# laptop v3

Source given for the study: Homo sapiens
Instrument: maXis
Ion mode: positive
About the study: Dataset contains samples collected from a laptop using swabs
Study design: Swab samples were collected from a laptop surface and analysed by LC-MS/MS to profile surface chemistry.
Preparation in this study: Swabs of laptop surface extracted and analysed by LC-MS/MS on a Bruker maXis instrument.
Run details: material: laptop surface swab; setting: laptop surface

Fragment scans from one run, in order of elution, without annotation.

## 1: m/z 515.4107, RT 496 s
msms = {
    233.116: 100,
    261.143: 21,
    257.152: 12,
    513.357: 12,
    160.989: 10,
    143.044: 10,
    251.047: 9,
    128.955: 9,
    251.126: 8,
    124.991: 8,
    123.016: 7,
    361.263: 7,
    370.675: 7,
    184.888: 7,
    256.171: 7,
    470.560: 7,
    111.041: 7,
    249.145: 7
}

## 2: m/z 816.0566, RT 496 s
msms = {
    816.064: 100,
    813.566: 32,
    531.321: 9,
    779.531: 9,
    537.397: 9,
    814.217: 8,
    814.031: 8,
    337.102: 8,
    253.840: 7,
    812.581: 7,
    414.402: 7,
    517.369: 7,
    218.156: 7,
    726.473: 7,
    794.550: 6,
    505.293: 6,
    661.454: 6,
    327.132: 6
}

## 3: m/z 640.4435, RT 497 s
msms = {
    640.441: 100,
    637.472: 9,
    638.446: 6,
    537.398: 4,
    173.167: 4,
    637.439: 3,
    359.198: 3,
    465.308: 3,
    214.154: 3,
    595.283: 3,
    538.402: 3,
    565.603: 3,
    101.065: 3,
    638.787: 3,
    597.429: 3,
    225.080: 3,
    187.066: 3,
    221.115: 3
}

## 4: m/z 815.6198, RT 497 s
msms = {
    813.560: 100,
    812.563: 58,
    505.395: 52,
    812.610: 52,
    749.042: 47,
    532.347: 45,
    271.176: 45,
    543.350: 43,
    395.900: 42,
    775.120: 42,
    811.564: 42,
    785.557: 41,
    615.417: 40,
    489.303: 40,
    785.050: 40,
    799.571: 40,
    728.483: 38,
    751.525: 38
}

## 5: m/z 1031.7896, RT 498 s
msms = {
    517.381: 100,
    233.113: 59,
    235.122: 20,
    518.389: 20,
    226.951: 19,
    537.390: 18,
    809.572: 13,
    265.965: 13,
    234.123: 12,
    533.319: 11,
    1029.660: 11,
    362.926: 10,
    505.757: 10,
    519.393: 10,
    538.403: 10,
    1029.708: 10,
    1028.691: 10,
    339.027: 9
}

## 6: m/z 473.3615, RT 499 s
msms = {
    473.360: 100,
    471.348: 11,
    153.067: 9,
    268.209: 8,
    275.992: 8,
    191.113: 7,
    205.076: 7,
    302.069: 7,
    184.891: 6,
    369.826: 6,
    412.798: 6,
    375.206: 6,
    94.089: 6,
    471.303: 5,
    327.165: 5,
    459.264: 4,
    387.203: 4,
    435.308: 4
}

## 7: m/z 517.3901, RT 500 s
msms = {
    233.115: 100,
    235.134: 71,
    515.362: 65,
    517.394: 56,
    236.133: 45,
    234.116: 44,
    261.147: 40,
    407.237: 37,
    148.845: 25,
    105.068: 25,
    236.168: 23,
    123.078: 21,
    473.326: 21,
    175.969: 20,
    427.227: 20,
    135.119: 20,
    471.347: 20,
    194.113: 19
}

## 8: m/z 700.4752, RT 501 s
msms = {
    700.481: 100,
    417.225: 54,
    640.456: 46,
    262.254: 42,
    445.252: 40,
    226.955: 38,
    419.268: 36,
    256.133: 35,
    419.233: 34,
    228.967: 32,
    362.934: 32,
    158.962: 30,
    263.257: 29,
    528.335: 28,
    321.162: 27,
    274.148: 25,
    618.456: 24,
    399.211: 22
}

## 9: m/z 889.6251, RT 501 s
msms = {
    889.624: 100,
    887.641: 13,
    886.637: 10,
    171.097: 9,
    631.409: 9,
    689.443: 8,
    226.949: 7,
    531.322: 7,
    606.359: 6,
    523.336: 5,
    158.965: 5,
    888.097: 5,
    419.247: 5,
    886.280: 5,
    810.024: 5,
    885.582: 5,
    172.977: 5,
    265.957: 5
}

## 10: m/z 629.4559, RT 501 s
msms = {
    173.154: 100,
    627.467: 100,
    345.199: 93,
    226.953: 89,
    347.224: 82,
    214.159: 78,
    346.210: 68,
    626.479: 68,
    329.169: 61,
    275.174: 58,
    559.392: 58,
    626.924: 55,
    333.178: 54,
    626.431: 53,
    583.742: 52,
    217.081: 51,
    445.306: 51,
    605.722: 50
}

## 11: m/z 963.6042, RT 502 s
msms = {
    963.610: 100,
    683.361: 41,
    959.677: 38,
    960.682: 37,
    265.956: 36,
    226.952: 34,
    684.367: 31,
    961.668: 31,
    158.963: 29,
    960.184: 27,
    617.436: 27,
    294.166: 26,
    801.540: 23,
    109.095: 21,
    683.509: 20,
    685.388: 19,
    640.448: 19,
    414.254: 18
}

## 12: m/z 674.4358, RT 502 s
msms = {
    640.447: 100,
    640.947: 72,
    641.450: 27,
    671.503: 21,
    671.473: 17,
    672.491: 13,
    417.228: 11,
    265.964: 9,
    226.953: 8,
    671.491: 8,
    419.249: 7,
    223.096: 7,
    391.245: 7,
    641.943: 6,
    318.176: 6,
    640.341: 6,
    415.217: 6,
    359.223: 5
}

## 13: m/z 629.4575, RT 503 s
msms = {
    625.925: 100,
    173.153: 87,
    627.422: 76,
    626.421: 71,
    345.204: 48,
    627.464: 46,
    626.933: 45,
    174.160: 32,
    603.434: 29,
    117.091: 27,
    608.753: 25,
    347.214: 25,
    211.097: 25,
    333.171: 25,
    115.111: 24,
    313.207: 24,
    366.445: 23,
    289.228: 21
}

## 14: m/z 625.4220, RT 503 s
msms = {
    625.424: 100,
    345.201: 12,
    623.489: 11,
    209.081: 10,
    371.243: 8,
    173.151: 7,
    303.192: 7,
    189.152: 7,
    185.138: 6,
    216.918: 6,
    574.372: 6,
    243.167: 6,
    301.216: 6,
    347.216: 6,
    214.149: 6,
    558.420: 6,
    350.927: 5,
    534.410: 5
}

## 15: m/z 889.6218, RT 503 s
msms = {
    889.632: 100,
    887.650: 46,
    886.576: 34,
    885.615: 30,
    261.145: 30,
    887.596: 28,
    632.419: 27,
    819.609: 25,
    886.630: 25,
    226.952: 23,
    575.339: 22,
    603.346: 22,
    631.421: 22,
    716.114: 21,
    227.090: 20,
    645.479: 20,
    267.155: 20,
    485.283: 19
}

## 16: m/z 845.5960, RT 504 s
msms = {
    845.596: 100,
    843.595: 17,
    843.764: 6,
    814.563: 5,
    843.678: 5,
    843.081: 5,
    842.594: 4,
    816.081: 4,
    815.579: 4,
    503.294: 4,
    775.583: 3,
    419.241: 3,
    589.320: 3,
    587.344: 3,
    586.335: 3,
    429.272: 3,
    545.313: 3,
    585.336: 3
}

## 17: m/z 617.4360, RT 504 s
msms = {
    617.435: 100,
    615.430: 21,
    333.166: 18,
    614.430: 10,
    363.200: 9,
    361.194: 7,
    331.157: 7,
    361.245: 7,
    315.157: 6,
    255.156: 6,
    297.757: 6,
    148.981: 5,
    123.120: 5,
    392.057: 5,
    614.665: 5,
    552.468: 5,
    546.398: 5,
    570.699: 5
}

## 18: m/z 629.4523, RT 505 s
msms = {
    626.424: 100,
    625.919: 90,
    627.470: 73,
    214.150: 42,
    563.416: 39,
    361.190: 38,
    626.469: 38,
    626.909: 36,
    173.151: 31,
    347.224: 31,
    345.202: 31,
    563.449: 29,
    369.268: 28,
    625.418: 27,
    627.920: 27,
    561.382: 25,
    371.295: 24,
    492.367: 24
}

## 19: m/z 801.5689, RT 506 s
msms = {
    801.566: 100,
    545.352: 5,
    527.327: 4,
    601.386: 4,
    419.246: 4,
    335.187: 4,
    517.271: 4,
    362.933: 4,
    534.351: 4,
    661.453: 4,
    158.963: 4,
    547.410: 4,
    292.263: 4,
    485.250: 4,
    404.242: 3,
    547.368: 3,
    449.258: 3,
    603.412: 3
}

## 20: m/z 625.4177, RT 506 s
msms = {
    625.420: 100,
    623.430: 18,
    623.465: 16,
    173.160: 16,
    226.955: 14,
    623.498: 13,
    343.183: 13,
    371.215: 12,
    557.404: 12,
    340.366: 11,
    345.203: 11,
    426.352: 9,
    231.211: 9,
    336.255: 9,
    545.374: 9,
    195.095: 8,
    327.219: 8,
    219.089: 8
}

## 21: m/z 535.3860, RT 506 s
msms = {
    277.173: 100,
    129.988: 81,
    533.364: 74,
    282.282: 53,
    94.864: 49,
    291.203: 49,
    329.172: 49,
    120.057: 48,
    280.150: 48,
    377.308: 48,
    284.289: 47,
    417.201: 47,
    207.094: 45,
    312.821: 42,
    469.345: 40,
    293.123: 39,
    533.501: 38,
    491.365: 34
}

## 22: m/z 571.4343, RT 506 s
msms = {
    261.147: 100,
    571.426: 51,
    319.196: 32,
    262.147: 28,
    569.716: 19,
    95.087: 16,
    113.887: 16,
    568.424: 16,
    569.424: 15,
    123.078: 14,
    201.168: 14,
    219.846: 14,
    510.078: 14,
    301.185: 14,
    364.997: 14,
    457.325: 13,
    289.137: 13,
    290.213: 13
}

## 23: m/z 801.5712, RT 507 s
msms = {
    801.573: 100,
    547.354: 7,
    158.965: 5,
    799.519: 5,
    363.225: 4,
    502.292: 4,
    545.341: 4,
    386.210: 4,
    517.298: 4,
    797.578: 4,
    561.410: 4,
    417.232: 4,
    589.435: 4,
    529.338: 4,
    550.691: 3,
    319.170: 3,
    403.203: 3,
    799.562: 3
}

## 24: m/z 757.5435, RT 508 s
msms = {
    757.540: 100,
    501.285: 11,
    503.296: 11,
    401.238: 10,
    558.377: 8,
    755.542: 7,
    601.437: 7,
    502.281: 7,
    617.431: 6,
    499.260: 6,
    557.364: 6,
    503.366: 5,
    687.479: 5,
    226.951: 5,
    345.202: 5,
    430.914: 5,
    477.282: 4,
    243.952: 4
}

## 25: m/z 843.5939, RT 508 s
msms = {
    843.588: 100,
    841.570: 25,
    841.586: 18,
    840.582: 17,
    226.945: 12,
    841.884: 9,
    214.164: 9,
    385.214: 9,
    345.235: 8,
    839.520: 8,
    209.076: 8,
    257.134: 8,
    430.932: 8,
    605.923: 8,
    818.621: 8,
    291.193: 8,
    354.899: 8,
    777.581: 8
}

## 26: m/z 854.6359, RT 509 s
msms = {
    854.628: 100,
    852.609: 33,
    599.304: 26,
    581.381: 25,
    226.951: 24,
    158.963: 23,
    516.313: 23,
    601.429: 22,
    852.656: 21,
    250.160: 20,
    601.336: 20,
    787.581: 20,
    217.093: 18,
    585.443: 18,
    851.563: 17,
    367.078: 17,
    851.695: 17,
    327.198: 16
}

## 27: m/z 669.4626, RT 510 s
msms = {
    669.462: 100,
    387.237: 9,
    667.468: 9,
    265.965: 9,
    417.225: 8,
    415.327: 8,
    666.773: 7,
    401.934: 5,
    667.235: 5,
    640.451: 5,
    389.225: 5,
    226.954: 5,
    648.801: 5,
    255.125: 4,
    430.929: 4,
    375.267: 4,
    519.674: 4,
    418.236: 4
}

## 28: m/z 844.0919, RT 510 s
msms = {
    844.092: 100,
    841.568: 33,
    841.633: 17,
    842.588: 16,
    226.948: 16,
    265.960: 12,
    605.491: 12,
    671.520: 11,
    440.964: 11,
    319.872: 10,
    779.592: 9,
    755.532: 9,
    669.466: 9,
    687.135: 9,
    840.624: 9,
    249.113: 9,
    266.157: 9,
    362.916: 9
}

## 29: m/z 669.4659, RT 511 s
msms = {
    669.464: 100,
    226.951: 4,
    265.958: 3,
    417.222: 2,
    666.484: 2,
    667.453: 2,
    415.317: 2,
    362.926: 2,
    665.492: 2,
    627.459: 2,
    667.785: 2,
    158.962: 2,
    667.938: 2,
    345.236: 2,
    391.249: 2,
    644.755: 2,
    415.210: 1,
    385.191: 1
}

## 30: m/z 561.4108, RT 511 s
msms = {
    561.408: 100,
    559.526: 11,
    559.385: 8,
    559.445: 7,
    477.360: 5,
    279.172: 5,
    119.087: 4,
    347.200: 4,
    128.066: 4,
    329.268: 4,
    235.090: 4,
    351.206: 4,
    123.086: 4,
    278.070: 4,
    285.271: 4,
    321.211: 4,
    203.064: 4,
    91.049: 4
}

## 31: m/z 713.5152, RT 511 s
msms = {
    713.516: 100,
    711.459: 8,
    403.247: 7,
    401.235: 7,
    267.154: 7,
    645.449: 7,
    431.281: 7,
    226.958: 6,
    645.494: 6,
    429.249: 6,
    629.403: 6,
    361.232: 6,
    711.499: 6,
    711.534: 6,
    177.017: 5,
    460.260: 5,
    259.107: 5,
    415.257: 5
}

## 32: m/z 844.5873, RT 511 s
msms = {
    844.584: 100,
    842.613: 15,
    842.565: 15,
    841.587: 13,
    226.950: 10,
    362.927: 8,
    304.981: 8,
    840.570: 8,
    505.384: 8,
    473.333: 7,
    775.551: 7,
    426.279: 6,
    515.417: 6,
    843.057: 6,
    515.381: 6,
    842.235: 6,
    576.417: 6,
    795.879: 6
}

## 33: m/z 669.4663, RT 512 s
msms = {
    669.467: 100,
    667.479: 2,
    226.952: 2,
    158.963: 1,
    666.474: 1,
    265.960: 1,
    667.108: 1,
    667.522: 1,
    647.793: 1,
    401.227: 1,
    275.157: 1,
    385.218: 1,
    417.226: 1,
    659.850: 1,
    572.749: 1,
    415.310: 1,
    664.051: 1,
    640.407: 1
}

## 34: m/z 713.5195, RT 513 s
msms = {
    713.515: 100,
    629.407: 20,
    670.450: 12,
    431.271: 11,
    711.626: 10,
    496.277: 10,
    297.837: 10,
    401.231: 10,
    608.424: 9,
    289.103: 9,
    440.240: 9,
    101.061: 8,
    359.234: 8,
    668.485: 8,
    709.971: 8,
    525.311: 8,
    135.119: 8,
    384.145: 8
}

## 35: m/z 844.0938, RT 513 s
msms = {
    844.093: 100,
    841.574: 22,
    842.583: 12,
    840.658: 7,
    840.618: 6,
    512.786: 5,
    226.951: 5,
    840.575: 4,
    587.366: 4,
    841.666: 4,
    799.290: 4,
    365.198: 4,
    595.314: 4,
    841.466: 4,
    740.546: 4,
    266.957: 4,
    280.956: 4,
    689.474: 4
}

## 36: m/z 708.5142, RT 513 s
msms = {
    495.267: 100,
    607.393: 59,
    496.269: 54,
    551.328: 47,
    383.142: 44,
    663.456: 41,
    705.480: 33,
    439.201: 28,
    552.334: 21,
    327.077: 21,
    365.130: 20,
    706.509: 18,
    664.462: 17,
    440.209: 16,
    608.391: 16,
    384.140: 16,
    148.126: 13,
    497.268: 13
}

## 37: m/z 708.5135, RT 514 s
msms = {
    495.265: 100,
    607.393: 71,
    551.329: 68,
    439.200: 60,
    663.451: 37,
    383.143: 36,
    496.268: 31,
    440.208: 27,
    608.392: 22,
    664.455: 22,
    705.496: 21,
    552.327: 20,
    327.079: 19,
    609.393: 15,
    307.115: 12,
    251.042: 11,
    441.210: 10,
    706.482: 10
}

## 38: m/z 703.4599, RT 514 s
msms = {
    669.467: 100,
    669.966: 97,
    663.455: 66,
    701.500: 48,
    670.473: 42,
    607.389: 28,
    551.328: 24,
    670.970: 19,
    226.952: 19,
    362.930: 16,
    430.919: 13,
    495.270: 12,
    361.227: 10,
    671.457: 9,
    701.419: 9,
    417.230: 9,
    419.257: 9,
    289.181: 9
}

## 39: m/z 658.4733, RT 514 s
msms = {
    401.234: 100,
    654.944: 65,
    658.476: 63,
    655.444: 62,
    402.234: 51,
    495.264: 33,
    656.500: 25,
    243.181: 22,
    619.423: 21,
    173.155: 21,
    231.200: 20,
    403.242: 19,
    370.266: 19,
    607.391: 18,
    385.206: 17,
    655.966: 17,
    214.157: 16,
    289.237: 16
}

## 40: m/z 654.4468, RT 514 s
msms = {
    654.445: 100,
    401.230: 52,
    651.505: 21,
    402.232: 18,
    115.111: 12,
    652.529: 12,
    173.156: 10,
    226.947: 8,
    289.956: 8,
    401.946: 7,
    331.934: 7,
    301.216: 7,
    271.004: 6,
    596.819: 6,
    264.131: 6,
    317.166: 6,
    385.242: 6,
    322.196: 6
}

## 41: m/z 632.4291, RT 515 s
msms = {
    632.428: 100,
    226.954: 79,
    629.469: 42,
    629.435: 37,
    362.923: 27,
    630.479: 22,
    628.771: 19,
    219.060: 18,
    158.964: 17,
    345.208: 15,
    628.791: 15,
    86.085: 14,
    347.232: 13,
    628.991: 13,
    291.122: 13,
    289.141: 13,
    488.404: 12,
    120.989: 12
}

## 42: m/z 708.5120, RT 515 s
msms = {
    439.205: 100,
    495.265: 93,
    551.331: 74,
    607.391: 68,
    383.140: 56,
    496.270: 50,
    663.454: 44,
    327.077: 38,
    384.143: 24,
    664.454: 24,
    608.391: 20,
    440.207: 20,
    552.332: 17,
    553.333: 11,
    251.046: 11,
    665.463: 10,
    670.971: 10,
    328.080: 9
}

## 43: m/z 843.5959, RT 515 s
msms = {
    843.594: 100,
    841.588: 12,
    840.594: 7,
    265.958: 5,
    777.570: 5,
    362.923: 5,
    430.897: 5,
    774.551: 5,
    499.334: 5,
    841.661: 5,
    456.295: 5,
    350.213: 4,
    635.862: 4,
    354.895: 4,
    686.950: 4,
    694.957: 4,
    727.504: 4,
    185.112: 4
}

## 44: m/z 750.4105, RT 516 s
msms = {
    709.381: 100,
    711.383: 38,
    710.387: 35,
    693.344: 18,
    712.384: 17,
    694.343: 15,
    685.436: 12,
    473.149: 10,
    669.466: 10,
    387.208: 8,
    487.186: 8,
    748.511: 8,
    686.432: 8,
    653.321: 8,
    669.969: 8,
    331.149: 7,
    489.180: 7,
    695.351: 7
}

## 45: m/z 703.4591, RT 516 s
msms = {
    669.468: 100,
    669.969: 79,
    663.453: 46,
    607.395: 44,
    670.470: 41,
    551.330: 33,
    701.497: 32,
    670.973: 17,
    226.952: 14,
    430.916: 14,
    495.265: 13,
    261.149: 11,
    671.475: 10,
    365.132: 9,
    294.945: 9,
    417.221: 8,
    419.236: 8,
    668.967: 7
}

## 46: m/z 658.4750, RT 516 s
msms = {
    401.230: 100,
    658.475: 50,
    402.232: 32,
    655.448: 28,
    654.938: 25,
    173.153: 19,
    495.261: 13,
    589.445: 11,
    656.457: 11,
    403.241: 11,
    551.336: 11,
    607.397: 10,
    401.300: 10,
    214.152: 9,
    399.207: 9,
    593.433: 8,
    655.942: 8,
    412.359: 7
}

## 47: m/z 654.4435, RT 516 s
msms = {
    401.230: 100,
    654.443: 73,
    651.510: 24,
    402.229: 19,
    585.444: 13,
    173.156: 12,
    652.507: 12,
    241.115: 10,
    429.302: 9,
    158.956: 8,
    214.155: 8,
    411.358: 8,
    602.429: 8,
    629.091: 8,
    638.291: 7,
    620.919: 7,
    193.816: 7,
    412.373: 7
}

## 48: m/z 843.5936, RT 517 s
msms = {
    843.594: 100,
    265.964: 9,
    841.588: 9,
    469.921: 4,
    226.954: 4,
    841.689: 3,
    842.034: 3,
    255.936: 3,
    675.480: 3,
    775.892: 3,
    121.066: 2,
    200.957: 2,
    841.249: 2,
    585.348: 2,
    187.142: 2,
    337.101: 2,
    809.016: 2,
    518.380: 2
}

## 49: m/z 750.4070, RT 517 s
msms = {
    709.380: 100,
    711.379: 52,
    710.388: 45,
    693.346: 20,
    712.390: 15,
    685.434: 11,
    694.358: 10,
    695.349: 10,
    747.523: 9,
    713.375: 7,
    748.515: 7,
    669.468: 6,
    142.965: 6,
    331.143: 6,
    653.336: 5,
    307.188: 5,
    710.492: 5,
    473.145: 5
}

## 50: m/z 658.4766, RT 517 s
msms = {
    401.231: 100,
    658.467: 67,
    654.939: 41,
    655.446: 36,
    402.233: 33,
    495.271: 18,
    655.953: 18,
    231.194: 16,
    173.155: 14,
    551.323: 13,
    362.214: 12,
    656.464: 11,
    412.363: 11,
    226.953: 9,
    439.210: 9,
    430.299: 9,
    654.425: 9,
    521.422: 9
}

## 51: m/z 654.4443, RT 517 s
msms = {
    654.438: 100,
    401.230: 76,
    402.228: 39,
    411.361: 14,
    652.510: 13,
    317.170: 11,
    173.156: 10,
    651.504: 9,
    619.449: 8,
    430.905: 7,
    226.951: 7,
    241.104: 7,
    399.208: 7,
    269.157: 6,
    628.428: 6,
    272.196: 6,
    401.352: 6,
    80.074: 6
}

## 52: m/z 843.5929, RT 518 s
msms = {
    843.591: 100,
    841.584: 8,
    226.951: 7,
    841.897: 6,
    365.141: 5,
    265.962: 4,
    227.955: 4,
    266.970: 4,
    775.577: 4,
    841.114: 3,
    685.506: 3,
    809.576: 3,
    500.362: 3,
    774.513: 3,
    401.932: 3,
    779.571: 3,
    181.061: 3,
    206.082: 3
}

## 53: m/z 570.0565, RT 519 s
msms = {
    570.058: 100,
    226.951: 17,
    158.961: 15,
    506.392: 11,
    505.384: 11,
    566.886: 10,
    71.027: 10,
    567.394: 10,
    565.141: 9,
    162.023: 9,
    566.366: 9,
    213.115: 9,
    345.236: 9,
    463.497: 9,
    195.125: 8,
    397.391: 8,
    289.188: 8,
    402.955: 8
}

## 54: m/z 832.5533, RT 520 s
msms = {
    764.562: 100,
    765.570: 68,
    766.574: 37,
    829.572: 31,
    830.600: 28,
    632.426: 27,
    510.303: 20,
    689.482: 19,
    262.209: 19,
    615.487: 18,
    629.452: 18,
    642.462: 17,
    830.101: 17,
    337.193: 17,
    184.886: 16,
    391.211: 15,
    661.465: 15,
    226.961: 14
}

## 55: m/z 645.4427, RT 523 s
msms = {
    643.441: 100,
    233.075: 77,
    643.511: 57,
    387.243: 33,
    642.514: 30,
    226.945: 26,
    158.968: 26,
    113.847: 23,
    281.313: 21,
    240.142: 20,
    570.401: 20,
    301.075: 19,
    642.392: 19,
    273.142: 19,
    198.125: 18,
    379.076: 18,
    498.430: 18,
    129.991: 17
}

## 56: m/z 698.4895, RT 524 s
msms = {
    698.491: 100,
    226.951: 19,
    695.378: 6,
    696.829: 6,
    417.243: 6,
    692.189: 5,
    362.930: 5,
    643.433: 5,
    430.923: 4,
    320.209: 4,
    673.799: 4,
    158.972: 4,
    696.515: 4,
    695.004: 4,
    151.108: 4,
    311.266: 4,
    385.223: 4,
    418.269: 4
}

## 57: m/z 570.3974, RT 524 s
msms = {
    570.392: 100,
    568.891: 21,
    158.965: 13,
    231.106: 13,
    467.432: 13,
    63.041: 13,
    293.183: 13,
    499.275: 13,
    565.441: 12,
    129.987: 12,
    287.161: 12,
    317.172: 12,
    400.462: 12,
    567.263: 12,
    270.249: 11,
    303.146: 11,
    409.328: 11,
    567.330: 11
}

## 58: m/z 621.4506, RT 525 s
msms = {
    621.449: 100,
    619.458: 24,
    211.093: 12,
    433.346: 10,
    226.950: 7,
    618.442: 6,
    158.965: 6,
    140.047: 6,
    137.070: 6,
    168.109: 6,
    619.088: 5,
    548.319: 5,
    195.095: 5,
    210.113: 5,
    153.084: 5,
    334.672: 5,
    312.291: 5,
    335.188: 5
}

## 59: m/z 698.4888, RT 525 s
msms = {
    698.489: 100,
    629.455: 4,
    226.951: 4,
    696.510: 3,
    417.235: 3,
    415.203: 3,
    362.924: 2,
    158.955: 2,
    696.456: 2,
    347.215: 2,
    631.448: 2,
    430.916: 2,
    265.965: 2,
    670.465: 2,
    217.125: 2,
    553.387: 2,
    225.159: 2,
    317.177: 2
}

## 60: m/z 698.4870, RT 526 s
msms = {
    698.486: 100,
    226.950: 2,
    696.835: 2,
    362.921: 1,
    415.208: 1,
    377.246: 1,
    682.952: 1,
    696.976: 1,
    158.962: 1,
    629.379: 1,
    387.460: 1,
    430.905: 1,
    661.454: 1,
    696.473: 1,
    445.259: 1,
    696.568: 1,
    676.844: 1,
    427.881: 1
}

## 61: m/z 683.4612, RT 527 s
msms = {
    683.467: 100,
    401.229: 23,
    681.463: 17,
    231.197: 15,
    277.961: 14,
    243.177: 14,
    361.232: 12,
    681.505: 12,
    223.129: 11,
    679.490: 11,
    399.216: 11,
    167.068: 11,
    226.952: 11,
    429.271: 11,
    379.253: 10,
    402.228: 10,
    680.539: 10,
    185.141: 10
}

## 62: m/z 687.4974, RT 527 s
msms = {
    685.430: 100,
    685.508: 86,
    684.471: 75,
    401.223: 71,
    687.493: 59,
    683.967: 53,
    683.469: 33,
    402.221: 32,
    226.949: 30,
    403.230: 28,
    231.199: 23,
    173.161: 21,
    684.963: 19,
    214.156: 19,
    403.237: 17,
    174.164: 17,
    209.076: 15,
    301.216: 15
}

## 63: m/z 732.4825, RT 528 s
msms = {
    698.488: 100,
    698.988: 77,
    699.492: 42,
    730.526: 16,
    226.953: 15,
    729.527: 11,
    699.996: 10,
    713.489: 9,
    697.484: 9,
    706.838: 8,
    362.926: 8,
    430.915: 8,
    469.933: 8,
    415.234: 8,
    700.483: 7,
    498.914: 7,
    728.868: 7,
    279.080: 6
}

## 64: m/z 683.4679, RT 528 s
msms = {
    683.469: 100,
    401.235: 37,
    681.477: 10,
    429.269: 9,
    681.495: 9,
    337.100: 8,
    267.128: 8,
    173.159: 7,
    243.172: 7,
    616.542: 7,
    681.509: 7,
    115.113: 7,
    562.668: 7,
    189.150: 7,
    403.250: 6,
    403.212: 6,
    297.292: 6,
    399.213: 6
}

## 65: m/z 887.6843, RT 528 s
msms = {
    887.684: 100,
    631.420: 18,
    885.661: 18,
    226.950: 16,
    158.967: 14,
    291.190: 11,
    630.382: 9,
    737.623: 8,
    601.444: 8,
    629.393: 8,
    747.529: 8,
    643.427: 8,
    349.211: 8,
    243.097: 8,
    189.046: 7,
    166.920: 7,
    479.281: 7,
    883.678: 7
}

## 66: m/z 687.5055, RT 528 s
msms = {
    685.445: 100,
    685.502: 95,
    687.510: 65,
    185.130: 56,
    401.227: 50,
    684.472: 43,
    403.244: 42,
    683.974: 41,
    684.974: 36,
    231.202: 23,
    359.223: 23,
    173.155: 23,
    223.096: 22,
    265.963: 22,
    405.218: 21,
    683.492: 19,
    333.215: 17,
    431.275: 16
}

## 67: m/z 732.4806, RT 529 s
msms = {
    698.487: 100,
    698.989: 54,
    699.488: 39,
    226.950: 16,
    699.995: 8,
    729.534: 7,
    730.523: 6,
    430.912: 5,
    663.452: 4,
    732.470: 4,
    445.265: 3,
    700.533: 3,
    708.514: 3,
    664.144: 3,
    702.279: 3,
    177.118: 3,
    697.973: 3,
    687.479: 3
}

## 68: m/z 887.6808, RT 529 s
msms = {
    887.676: 100,
    885.668: 29,
    885.616: 21,
    631.429: 17,
    158.966: 13,
    191.106: 12,
    629.407: 12,
    226.956: 10,
    265.966: 10,
    697.476: 9,
    748.066: 9,
    615.392: 8,
    135.124: 8,
    690.425: 8,
    118.076: 8,
    884.579: 8,
    605.860: 8,
    884.627: 7
}

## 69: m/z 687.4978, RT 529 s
msms = {
    685.475: 100,
    685.482: 98,
    684.464: 86,
    687.496: 83,
    683.968: 81,
    685.441: 72,
    429.268: 42,
    226.950: 41,
    214.155: 38,
    405.232: 37,
    173.153: 35,
    185.133: 32,
    263.128: 31,
    402.232: 28,
    685.566: 27,
    401.237: 25,
    405.260: 25,
    371.245: 22
}

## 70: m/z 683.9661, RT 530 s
msms = {
    683.965: 100,
    401.230: 18,
    402.229: 15,
    681.467: 15,
    429.279: 14,
    173.154: 13,
    617.442: 13,
    231.191: 12,
    403.242: 12,
    226.946: 12,
    371.237: 11,
    681.554: 11,
    175.137: 10,
    397.221: 10,
    252.313: 10,
    624.462: 10,
    231.214: 9,
    327.191: 9
}

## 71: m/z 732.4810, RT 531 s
msms = {
    698.487: 100,
    698.990: 72,
    699.490: 54,
    226.954: 21,
    699.993: 16,
    729.518: 12,
    730.515: 9,
    700.488: 7,
    419.240: 6,
    362.925: 6,
    475.306: 6,
    664.538: 6,
    730.806: 5,
    446.254: 5,
    706.130: 5,
    244.168: 5,
    228.807: 5,
    664.497: 5
}

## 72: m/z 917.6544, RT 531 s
msms = {
    917.655: 100,
    265.962: 36,
    915.605: 24,
    226.951: 22,
    915.690: 21,
    915.662: 19,
    566.891: 14,
    914.641: 13,
    644.414: 12,
    915.806: 12,
    231.208: 11,
    447.305: 11,
    235.091: 10,
    348.938: 10,
    710.072: 10,
    844.115: 10,
    907.344: 10,
    846.624: 10
}

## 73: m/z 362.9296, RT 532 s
msms = {
    226.951: 100,
    158.964: 65,
    58.068: 26,
    361.240: 26,
    181.091: 26,
    119.087: 25,
    161.020: 25,
    243.103: 25,
    90.977: 25,
    321.972: 25,
    252.146: 23,
    324.155: 22,
    105.031: 21,
    317.197: 21,
    163.076: 20,
    319.767: 20,
    294.938: 19,
    322.236: 19
}

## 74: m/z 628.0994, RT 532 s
msms = {
    628.096: 100,
    345.203: 24,
    371.253: 20,
    226.966: 19,
    211.095: 19,
    626.491: 17,
    346.201: 16,
    625.530: 16,
    608.849: 15,
    596.742: 15,
    315.149: 14,
    487.837: 13,
    347.224: 13,
    158.970: 13,
    212.099: 12,
    175.147: 12,
    99.076: 12,
    341.209: 12
}
